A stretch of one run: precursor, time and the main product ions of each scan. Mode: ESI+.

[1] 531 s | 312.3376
m/z 109.102 ... 63, 111.013 ... 81, 118.045 ... 100, 135.077 ... 75, 135.112 ... 76, 137.097 ... 90, 171.039 ... 75, 178.166 ... 76, 219.088 ... 63, 265.173 ... 64, 267.215 ... 68, 268.208 ... 54, 270.269 ... 54, 277.125 ... 58.

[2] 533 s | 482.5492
m/z 107.085 ... 37, 109.100 ... 35, 204.142 ... 33, 210.123 ... 33, 223.095 ... 33, 240.280 ... 33, 242.282 ... 39, 254.284 ... 75, 265.212 ... 32, 271.167 ... 33, 409.251 ... 33, 464.525 ... 100, 473.771 ... 33, 479.294 ... 32.

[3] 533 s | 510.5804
m/z 208.134 ... 30, 224.093 ... 30, 224.161 ... 36, 251.031 ... 31, 254.281 ... 43, 258.280 ... 31, 259.283 ... 43, 286.305 ... 48, 433.145 ... 30, 492.547 ... 100, 493.546 ... 36, 507.335 ... 46, 508.349 ... 53, 508.550 ... 69.

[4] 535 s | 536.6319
m/z 126.104 ... 66, 130.052 ... 66, 226.950 ... 79, 304.314 ... 68, 361.217 ... 73, 391.672 ... 75, 423.342 ... 70, 483.337 ... 79, 495.258 ... 75, 505.441 ... 66, 513.239 ... 73, 534.333 ... 68, 534.411 ... 66, 534.462 ... 100.

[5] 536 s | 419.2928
m/z 92.011 ... 65, 119.084 ... 59, 123.125 ... 73, 155.079 ... 61, 165.087 ... 59, 225.104 ... 59, 235.136 ... 61, 246.114 ... 61, 247.155 ... 60, 283.151 ... 63, 305.673 ... 67, 361.274 ... 72, 417.294 ... 100, 417.332 ... 67.

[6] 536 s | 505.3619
m/z 160.991 ... 34, 176.997 ... 33, 177.050 ... 41, 235.133 ... 48, 278.213 ... 38, 308.142 ... 36, 347.290 ... 62, 359.215 ... 34, 444.389 ... 36, 445.364 ... 42, 461.262 ... 37, 485.399 ... 37, 502.610 ... 34, 503.406 ... 100.

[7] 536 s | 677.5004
m/z 125.058 ... 57, 151.153 ... 60, 167.111 ... 58, 174.136 ... 57, 179.140 ... 59, 193.081 ... 55, 221.091 ... 56, 375.247 ... 79, 545.509 ... 57, 615.386 ... 57, 617.424 ... 64, 674.487 ... 62, 675.263 ... 65, 675.422 ... 100.

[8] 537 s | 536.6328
m/z 113.063 ... 86, 139.147 ... 82, 162.129 ... 98, 169.047 ... 91, 205.159 ... 88, 213.085 ... 95, 235.145 ... 98, 236.126 ... 89, 270.311 ... 100, 279.124 ... 88, 404.326 ... 88, 429.276 ... 89, 467.339 ... 91, 534.839 ... 91.

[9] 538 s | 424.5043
m/z 97.099 ... 61, 109.100 ... 56, 111.040 ... 58, 123.122 ... 69, 129.094 ... 60, 149.130 ... 100, 151.144 ... 64, 176.119 ... 57, 219.032 ... 65, 228.280 ... 57, 258.279 ... 58, 266.175 ... 65, 327.985 ... 71, 365.203 ... 57.

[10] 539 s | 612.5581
m/z 139.078 ... 75, 141.149 ... 67, 157.105 ... 80, 195.074 ... 67, 331.206 ... 70, 405.126 ... 68, 445.379 ... 76, 568.018 ... 71, 580.501 ... 100, 582.486 ... 97, 609.302 ... 71, 609.337 ... 70, 610.101 ... 68, 610.467 ... 74.

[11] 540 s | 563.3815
m/z 158.964 ... 65, 161.180 ... 47, 179.074 ... 58, 198.089 ... 67, 215.091 ... 47, 226.951 ... 74, 239.088 ... 65, 265.215 ... 47, 274.134 ... 47, 391.209 ... 71, 504.340 ... 73, 520.578 ... 63, 560.383 ... 51, 561.362 ... 100.

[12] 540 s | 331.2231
m/z 123.043 ... 75, 135.117 ... 59, 137.137 ... 87, 143.081 ... 56, 161.026 ... 59, 181.194 ... 100, 192.972 ... 62, 209.088 ... 87, 218.864 ... 56, 251.167 ... 62, 271.094 ... 80, 273.160 ... 66, 275.157 ... 77, 312.137 ... 62.

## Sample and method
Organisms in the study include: Acropora, Porites
Instrument: maXis
Study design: Coral holobionts on remote reef islands were sampled along transects across the interface with competing algae or other corals. Samples A to E run from coral, through the interaction zone, into the competitor. The study tests how self versus non-self interactions change the coral metabolome.
This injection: transect sample: D; method: maXis qTOF positive mode; setting: Starbuck island; material: coral or algae tissue disc; extract: 70% methanol
Study: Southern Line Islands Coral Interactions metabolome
